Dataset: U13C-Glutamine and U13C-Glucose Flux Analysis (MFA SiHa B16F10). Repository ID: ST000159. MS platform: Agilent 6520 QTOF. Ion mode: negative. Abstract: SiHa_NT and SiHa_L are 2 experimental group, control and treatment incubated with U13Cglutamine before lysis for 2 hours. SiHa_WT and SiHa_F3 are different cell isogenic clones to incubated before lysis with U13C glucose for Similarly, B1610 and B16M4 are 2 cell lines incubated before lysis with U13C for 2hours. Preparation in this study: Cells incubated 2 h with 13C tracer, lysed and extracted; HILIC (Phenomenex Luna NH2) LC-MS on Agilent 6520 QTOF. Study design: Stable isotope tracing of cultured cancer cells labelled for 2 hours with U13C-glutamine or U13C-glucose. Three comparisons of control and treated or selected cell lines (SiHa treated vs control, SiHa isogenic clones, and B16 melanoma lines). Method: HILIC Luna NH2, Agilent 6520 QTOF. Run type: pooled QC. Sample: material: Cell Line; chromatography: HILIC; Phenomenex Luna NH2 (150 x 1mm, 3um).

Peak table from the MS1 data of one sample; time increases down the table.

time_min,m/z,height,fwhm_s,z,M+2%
19.59,257.928,2.9e3,65,-,-
19.59,425.041,2.3e3,24,-,-
19.59,359.022,1.6e3,22,-,-
19.60,423.041,2.9e3,25,-,-
19.60,305.064,2.6e3,26,-,-
19.60,326.084,2.2e3,25,-,-
19.60,150.947,1.9e3,163,-,-
19.60,380.002,1.8e3,11,-,-
19.60,344.041,1.3e3,8,-,-
19.62,270.932,4.0e3,59,-,-
19.62,328.057,3.0e3,23,-,-
19.62,284.044,2.4e3,22,-,-
19.62,308.075,2.2e3,12,-,-
19.62,395.975,2.2e3,20,-,-
19.62,146.044,1.7e3,22,-,-
19.62,309.082,1.4e3,49,-,-
19.64,342.046,4.0e3,20,-,-
19.64,323.075,4.0e3,24,-,-
19.64,250.506,1.4e3,19,-,-
19.64,235.114,1.2e3,25,-,-
19.65,374.854,2.0e3,13,-,-
19.65,211.917,1.7e3,16,-,-
19.65,360.022,1.4e3,20,-,-
19.67,253.023,2.4e3,40,-,-
19.67,866.356,2.3e3,34,1,-
19.67,380.008,1.9e3,6,-,-
19.69,211.517,2.5e3,24,-,-
19.69,501.019,1.4e3,31,-,-
19.70,419.090,3.5e3,36,-,-
19.70,174.061,2.3e3,168,-,-
19.70,327.076,1.7e3,6,-,-
19.70,354.853,1.4e3,29,-,-
19.72,138.941,2.8e3,176,-,-
19.72,866.857,2.0e3,21,-,-
19.72,249.019,1.8e3,8,-,-
19.74,271.883,2.0e3,49,-,-
19.74,260.920,1.9e3,32,-,-
19.75,233.043,1.6e3,9,-,-
19.77,236.866,2.3e3,84,-,-
19.77,264.011,1.9e3,17,-,-
19.77,211.078,1.4e3,20,-,-
19.79,230.531,1.7e3,20,-,-
19.79,577.237,1.5e3,13,-,-
19.79,379.915,1.3e3,13,-,-
19.80,196.908,2.3e3,14,-,-
19.82,176.932,2.0e3,32,-,-
19.82,230.911,1.1e3,21,-,-
19.84,285.050,2.4e3,93,-,-
19.84,331.001,1.5e3,33,-,-
19.85,382.969,2.5e3,20,-,-
19.85,374.859,2.0e3,14,-,-
19.85,177.041,1.8e3,8,-,-
19.85,265.007,1.7e3,13,-,-
19.87,273.016,1.3e3,30,-,-
19.87,311.088,1.2e3,24,-,-
19.87,252.864,1.1e3,10,-,-
19.89,137.938,2.2e3,76,-,-
19.89,403.556,1.4e3,21,-,-
19.90,312.897,2.5e3,13,-,-
19.90,288.916,1.4e3,9,-,-
19.90,366.998,1.3e3,14,-,-
19.92,374.855,2.0e3,15,-,-
19.92,192.070,1.5e3,21,-,-
19.92,289.059,1.2e3,17,-,-
19.94,176.048,3.1e3,29,-,-
19.94,195.038,2.8e3,7,-,-
19.94,196.912,2.4e3,10,-,-
19.94,376.944,2.1e3,11,-,-
19.94,339.900,1.7e3,46,-,-
19.94,275.107,1.6e3,76,-,-
19.94,344.031,1.2e3,58,-,-
19.94,366.991,1.2e3,12,-,-
19.95,198.959,1.2e3,12,-,-
19.97,340.992,1.2e3,28,-,-
19.99,413.864,1.6e3,15,-,-
19.99,271.886,1.5e3,15,-,-
19.99,309.083,1.2e3,7,-,-
20.00,193.055,1.7e3,33,-,-
20.02,188.905,3.2e3,65,-,-
20.02,517.855,2.2e3,30,-,-
20.02,176.984,2.0e3,47,-,-
20.02,211.917,1.7e3,18,-,-
20.04,308.842,3.0e3,7,-,-
20.04,220.891,2.0e3,26,-,-
20.04,311.094,1.3e3,25,-,-
20.04,190.902,1.2e3,67,-,-
20.04,419.010,1.2e3,29,-,-
20.05,257.927,3.1e3,32,-,-
20.05,177.035,1.7e3,22,-,-
20.05,208.072,1.6e3,25,-,-
20.05,252.870,1.3e3,11,-,-
20.07,350.851,1.3e3,13,-,-
20.09,356.996,1.9e3,23,-,-
20.09,499.845,1.4e3,28,-,-
20.10,192.953,2.1e3,36,-,-
20.10,273.012,1.3e3,8,-,-
20.12,479.974,1.5e3,20,-,-
20.14,371.872,1.9e3,10,-,-
20.14,275.111,1.1e3,7,-,-
20.15,288.912,1.4e3,8,-,-
20.17,308.081,3.1e3,107,-,-
20.17,272.094,1.7e3,82,-,-
20.17,443.022,1.3e3,17,-,-
20.19,408.824,1.6e3,7,1,-
20.20,272.886,3.5e3,7,-,-
20.20,286.914,3.3e3,128,-,-
20.20,413.859,1.9e3,8,-,-
20.20,150.944,1.5e3,8,-,-
20.22,312.896,2.6e3,10,-,-
20.22,249.024,1.9e3,29,-,-
20.22,514.948,1.5e3,29,-,-
20.22,289.064,1.4e3,7,-,-
20.22,211.078,1.3e3,35,-,-
20.24,382.552,2.0e3,12,-,-
20.24,176.932,1.9e3,15,-,-
20.29,230.862,2.3e3,117,-,-
20.29,374.049,1.2e3,9,-,-
20.30,348.851,2.1e3,62,-,-
20.30,196.996,1.9e3,87,-,-
20.30,254.902,1.8e3,19,3,-
20.30,288.923,1.2e3,8,-,-
20.30,880.023,1.2e3,139,-,-
20.32,208.072,1.5e3,37,-,-
20.32,192.073,1.2e3,26,-,-
20.34,390.817,1.3e3,10,-,-
20.34,368.855,1.2e3,9,-,-
20.37,196.909,2.5e3,20,-,-
20.39,372.868,2.2e3,53,-,-
20.39,312.840,1.5e3,14,-,-
20.39,311.095,1.2e3,32,-,-
20.40,272.882,3.9e3,133,-,-
20.40,330.901,3.4e3,75,-,-
20.40,390.822,1.6e3,11,-,-
20.40,332.869,1.6e3,8,-,-
20.40,452.823,1.4e3,44,1,-
20.40,276.881,1.4e3,31,-,-
20.40,134.975,1.3e3,20,-,-
20.40,446.785,1.2e3,28,-,-
20.42,177.038,1.9e3,6,-,-
20.42,477.843,1.7e3,43,-,-
20.44,285.052,2.2e3,13,1,-
20.44,408.828,2.0e3,17,-,-
20.44,358.879,1.3e3,25,-,-
20.45,248.974,1.4e3,37,-,-
20.47,273.014,1.2e3,43,-,-
20.49,233.048,1.7e3,13,-,-
20.49,272.090,1.6e3,11,-,-
20.49,272.932,1.3e3,15,-,-
20.52,449.291,1.7e3,73,-,-
20.55,175.960,1.2e3,43,-,-
20.59,312.899,3.2e3,21,-,-
20.59,254.960,1.5e3,35,-,-
20.60,308.839,3.3e3,59,-,-
20.60,348.857,2.6e3,25,-,-
20.60,249.023,1.9e3,26,-,-
20.60,254.964,1.6e3,8,-,-
20.60,332.871,1.6e3,14,-,-
20.62,275.884,1.8e3,41,-,-
20.62,211.916,1.7e3,89,-,-
20.64,368.806,2.1e3,44,-,-
20.64,265.008,2.0e3,84,-,-
20.64,236.866,1.9e3,28,-,-
20.64,252.869,1.2e3,21,-,-
20.65,264.010,2.6e3,106,-,-
20.65,382.551,2.2e3,24,-,-
20.65,271.098,1.7e3,68,-,-
20.67,138.939,2.7e3,86,-,-
20.67,285.100,1.9e3,49,-,-
20.67,175.957,1.4e3,33,-,-
20.67,983.005,1.3e3,32,-,-
20.69,330.900,3.4e3,39,-,-
20.69,490.798,2.0e3,54,1,-
20.69,191.022,1.7e3,39,-,-
20.69,276.880,1.6e3,10,-,-
20.69,134.974,1.4e3,14,-,-
20.70,270.935,4.0e3,24,-,-
20.70,114.928,3.5e3,231,-,-
20.70,314.888,1.7e3,19,-,-
20.70,177.033,1.7e3,15,-,-
20.70,168.967,1.4e3,16,-,-
20.70,449.108,1.3e3,22,-,-
20.70,356.848,1.3e3,40,-,-
20.70,256.962,1.2e3,58,-,-
20.72,295.894,1.2e3,13,-,-
20.72,400.864,1.2e3,25,-,-
20.72,211.076,1.2e3,15,-,-
20.74,186.976,2.8e3,165,-,-
20.74,254.905,2.5e3,24,-,-
20.74,192.954,2.0e3,7,-,-
20.74,693.732,1.5e3,26,2,-
20.74,362.901,1.5e3,20,-,-
20.77,176.933,1.9e3,24,-,-
20.77,249.022,1.8e3,41,-,-
20.77,319.890,1.5e3,36,-,-
20.77,390.966,1.4e3,62,-,-
20.79,271.882,1.9e3,58,-,-
20.79,176.936,1.7e3,8,-,-
20.79,252.871,1.3e3,59,-,-
20.79,294.993,1.1e3,26,-,-
20.80,236.871,1.5e3,6,-,-
